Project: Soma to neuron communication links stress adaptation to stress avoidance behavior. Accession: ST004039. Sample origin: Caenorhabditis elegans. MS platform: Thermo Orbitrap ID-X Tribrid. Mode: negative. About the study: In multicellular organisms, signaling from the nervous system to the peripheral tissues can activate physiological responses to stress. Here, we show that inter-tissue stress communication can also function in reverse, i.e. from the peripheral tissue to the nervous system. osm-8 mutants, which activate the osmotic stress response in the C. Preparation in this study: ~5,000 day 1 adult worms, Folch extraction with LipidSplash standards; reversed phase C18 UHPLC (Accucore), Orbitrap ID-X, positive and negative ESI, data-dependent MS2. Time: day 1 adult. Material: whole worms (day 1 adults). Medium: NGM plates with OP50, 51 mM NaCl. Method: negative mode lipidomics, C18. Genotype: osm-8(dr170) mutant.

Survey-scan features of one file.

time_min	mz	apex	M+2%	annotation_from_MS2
14.69	750.543	1.5e6	12	C43H78NO7P [M-H]-
14.74	858.621	1.2e7	15	PC 37:2, C45H86NO8P [M+CH3COO]-
14.74	381.373	9.9e5	-
14.74	605.478	6.2e5	-
14.77	832.606	8.8e5	12	PC 35:1, C43H84NO8P [M+CH3COO]-
14.77	940.624	5.1e5	17
14.77	610.541	3.2e5	-	C35H69NO3 [M+CH3COO]-
14.87	714.543	1.2e6	10	C40H77NO7P-
14.87	699.577	7.6e5	-	C41H79O8-
14.90	762.543	4.9e5	-	C44H77NO7P-
14.92	713.557	3.8e5	-
14.95	730.538	2.9e6	11
14.95	788.580	2.5e6	12
14.95	792.554	1.2e6	15	PE 40:5, C45H80NO8P [M-H]-
14.97	595.542	1.1e6	7	C36H71N2O4-
14.97	845.671	6.9e5	17	SM 41:1;O2, C46H93N2O6P [M+HCOO]-
14.97	776.580	3.6e5	-
15.00	726.544	2.4e6	12	C41H77NO7P-
15.05	768.554	1.7e6	13
15.07	817.643	9.2e5	15	C45H90N2O8P-
15.07	752.559	9.2e5	15
15.10	700.528	1.0e6	-	C39H76NO7P [M-H]-
15.10	884.637	6.6e5	17	PC 39:3, C47H88NO8P [M+CH3COO]-
15.10	872.637	4.7e5	-	PC 38:2, C46H88NO8P [M+CH3COO]-
15.10	687.520	4.2e5	13
15.17	750.543	3.2e6	11	C43H77NO7P-
15.17	718.539	5.2e5	-	C39H78NO8P [M-H]-
15.20	740.559	2.3e6	11
15.23	715.609	2.0e6	13
15.25	742.539	3.5e5	-
15.28	756.554	1.1e7	12
15.28	728.559	2.5e6	10	C41H80NO7P [M-H]-
15.28	701.535	4.9e5	-
15.28	613.486	4.7e5	-
15.28	838.557	3.2e5	-
15.30	847.653	7.9e6	15
15.30	730.539	5.7e6	11	PE 35:1, C40H78NO8P [M-H]-
15.30	830.635	1.5e6	15
15.30	571.494	7.2e5	-
15.30	929.656	3.1e5	17
15.33	700.528	3.9e5	-
15.35	846.622	2.0e6	14	PC 36:1, C44H86NO8P [M+CH3COO]-
15.40	687.520	4.3e5	-
15.43	702.544	2.6e6	10	C39H77NO7P-
15.43	715.575	3.3e5	-
15.45	726.544	1.3e7	11	C41H78NO7P [M-H]-
15.45	395.389	1.1e6	-
15.45	800.580	4.0e5	-	C44H84NO9P [M-H]-
15.45	768.554	2.9e5	-	PE 38:3, C43H80NO8P [M-H]-
15.48	808.546	7.8e5	-
15.48	718.539	3.4e5	-
15.48	1454.095	3.3e5	-
15.50	752.559	1.1e6	-	C43H80NO7P [M-H]-
15.53	862.661	1.5e6	15	C47H92NO12-
15.53	688.528	1.1e6	7	C38H76NO7P [M-H]-
15.53	879.679	4.1e5	18
15.53	802.640	4.1e5	-	C45H88NO10-
15.58	782.570	3.8e5	-
15.63	745.586	9.5e5	13	C41H82N2O7P-
15.63	872.637	7.3e5	-	PC 38:2, C46H88NO8P [M+CH3COO]-
15.63	794.570	4.3e5	-	PE 40:4, C45H82NO8P [M-H]-
15.71	701.535	3.5e5	-
15.71	313.078	3.5e5	-
15.73	713.536	1.9e6	-
15.73	741.319	7.6e5	-
15.73	967.695	4.4e5	16
15.76	728.559	1.8e7	11
15.76	810.562	9.0e5	16
15.76	770.569	8.0e5	-	PE 38:2, C43H82NO8P [M-H]-
15.76	738.345	6.6e5	-
15.76	1458.127	5.2e5	-	C82H159N2O14P2-
15.78	395.389	1.8e6	-
15.78	1474.121	4.3e5	36
15.81	744.554	1.0e7	11
15.81	654.567	1.1e6	8	C39H76NO6-
15.81	690.544	9.7e5	8	C38H77NO7P-
15.81	740.559	7.4e5	-	C42H79NO7P-
15.81	826.557	4.5e5	16
15.81	594.546	4.0e5	-	C37H72NO4-
15.81	806.569	3.1e5	-	PE 41:5, C46H82NO8P [M-H]-
15.83	714.543	5.2e6	9
15.83	861.668	3.2e5	-
15.86	699.541	1.5e6	12
15.89	752.559	3.6e6	12	C43H80NO7P [M-H]-
15.91	872.637	3.8e6	17	PC 38:2, C46H88NO8P [M+CH3COO]-
15.91	954.640	2.8e5	-
15.94	831.659	4.8e6	13
15.94	686.593	1.3e6	-	C38H77NO5 [M+CH3COO]-
15.94	626.572	5.6e5	-	C38H76NO5-
15.96	913.661	3.7e5	21
15.96	802.595	2.9e5	-
15.99	677.535	4.4e5	-
15.99	681.603	2.8e5	-
16.01	695.582	1.6e6	12	C42H79O7-
16.04	742.575	8.7e5	-
16.06	771.573	3.7e5	-
16.09	926.654	6.5e5	19
16.09	713.630	4.7e5	-
16.11	844.651	1.2e7	15	C47H90NO11-
16.11	716.560	4.1e6	12
